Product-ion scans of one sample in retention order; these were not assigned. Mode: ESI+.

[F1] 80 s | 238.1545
84.083 = 26;
88.113 = 34;
98.974 = 16;
99.974 = 5;
109.044 = 18;
112.054 = 18;
136.922 = 6;
137.035 = 6;
137.059 = 10;
137.073 = 8;
154.060 = 6;
160.037 = 12;
178.077 = 7;
179.075 = 6;
196.110 = 56;
196.138 = 6;
196.152 = 5;
196.911 = 18;
220.101 = 5;
220.183 = 5;
221.154 = 40;
238.158 = 100

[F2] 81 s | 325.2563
81.072 = 19;
84.082 = 16;
88.111 = 100;
100.114 = 9;
115.051 = 10;
124.114 = 26;
127.084 = 38;
170.124 = 12;
171.106 = 12;
176.105 = 32;
208.169 = 63;
223.127 = 9;
223.145 = 52;
223.165 = 9;
224.167 = 18;
226.168 = 14;
226.188 = 19;
238.158 = 24;
242.184 = 19;
252.180 = 10;
283.139 = 21;
308.264 = 52

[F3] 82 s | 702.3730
125.003 = 1;
146.982 = 2;
184.069 = 4;
229.150 = 1;
385.271 = 2;
407.240 = 1;
407.276 = 1;
425.323 = 1;
475.335 = 1;
519.270 = 2;
519.314 = 13;
525.336 = 1;
543.341 = 1;
561.371 = 3;
640.173 = 1;
643.285 = 4;
643.313 = 10;
666.362 = 1;
667.390 = 1;
684.343 = 6;
684.402 = 3;
702.378 = 100

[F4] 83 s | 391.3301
57.075 = 2;
71.087 = 4;
113.132 = 3;
123.119 = 4;
149.023 = 100;
167.033 = 14;
252.195 = 2;
279.155 = 9;
318.242 = 14;
331.155 = 2;
391.333 = 48

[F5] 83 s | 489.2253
59.064 = 7;
79.057 = 5;
105.072 = 32;
119.048 = 8;
227.063 = 8;
249.112 = 9;
392.351 = 34;
472.316 = 8;
489.226 = 100

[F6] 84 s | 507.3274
59.060 = 1;
105.071 = 3;
106.069 = 1;
106.075 = 1;
119.050 = 1;
132.140 = 1;
249.110 = 6;
250.121 = 1;
366.264 = 4;
366.287 = 2;
369.152 = 1;
370.170 = 5;
427.338 = 2;
490.231 = 26;
507.325 = 100

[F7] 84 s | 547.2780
59.063 = 14;
89.061 = 5;
121.061 = 5;
133.087 = 12;
165.089 = 4;
184.073 = 20;
247.203 = 6;
248.205 = 5;
291.228 = 5;
292.234 = 18;
295.202 = 4;
336.254 = 6;
359.213 = 7;
383.148 = 5;
403.231 = 10;
404.235 = 33;
529.347 = 7;
529.375 = 12;
530.202 = 9;
530.272 = 4;
530.381 = 87;
547.277 = 100

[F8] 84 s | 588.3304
59.064 = 1;
100.113 = 11;
105.068 = 1;
119.050 = 1;
184.071 = 1;
249.112 = 2;
351.287 = 1;
369.163 = 2;
369.182 = 1;
389.274 = 2;
447.306 = 3;
489.208 = 3;
489.235 = 10;
530.280 = 1;
570.311 = 1;
571.385 = 1;
588.326 = 100

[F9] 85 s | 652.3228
184.072 = 80;
385.273 = 5;
469.298 = 4;
475.340 = 13;
511.304 = 100;
592.226 = 3;
592.308 = 5;
616.359 = 11;
634.375 = 6;
650.280 = 4

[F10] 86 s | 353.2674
59.065 = 6;
84.089 = 3;
88.120 = 1;
127.085 = 5;
195.100 = 2;
232.922 = 4;
252.150 = 10;
257.025 = 3;
270.114 = 2;
280.095 = 3;
312.198 = 1;
313.266 = 1;
336.249 = 4;
336.282 = 1;
353.266 = 100

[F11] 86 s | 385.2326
59.064 = 5;
69.073 = 2;
88.115 = 13;
95.089 = 2;
100.109 = 1;
101.114 = 1;
119.085 = 1;
249.088 = 2;
255.116 = 4;
325.227 = 3;
349.224 = 1;
367.208 = 3;
367.227 = 3;
367.343 = 3;
368.384 = 8;
385.232 = 100

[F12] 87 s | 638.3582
142.022 = 1;
184.074 = 4;
185.079 = 1;
341.302 = 5;
385.273 = 18;
421.273 = 1;
461.333 = 3;
464.321 = 2;
479.313 = 3;
479.341 = 1;
485.330 = 1;
497.341 = 14;
508.279 = 3;
526.276 = 1;
526.294 = 2;
578.335 = 1;
580.347 = 2;
602.346 = 3;
620.360 = 1;
620.398 = 1;
621.381 = 2;
638.361 = 100

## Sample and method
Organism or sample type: Mus musculus
Study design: Lipidomics of plasma, kidney, sciatic nerve and retina from control (db/m) and diabetic (db/db) mice. The study compares diabetic with control animals within each tissue to look at microvascular complications.
Health: diabetic
Enos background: +/+
Material: retina
Genotype: db/db
Data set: Metabolomics Workbench ST000672 - GNPS - Diabetic Microvascular Plasma/Tissue Comparison (part II)
MassIVE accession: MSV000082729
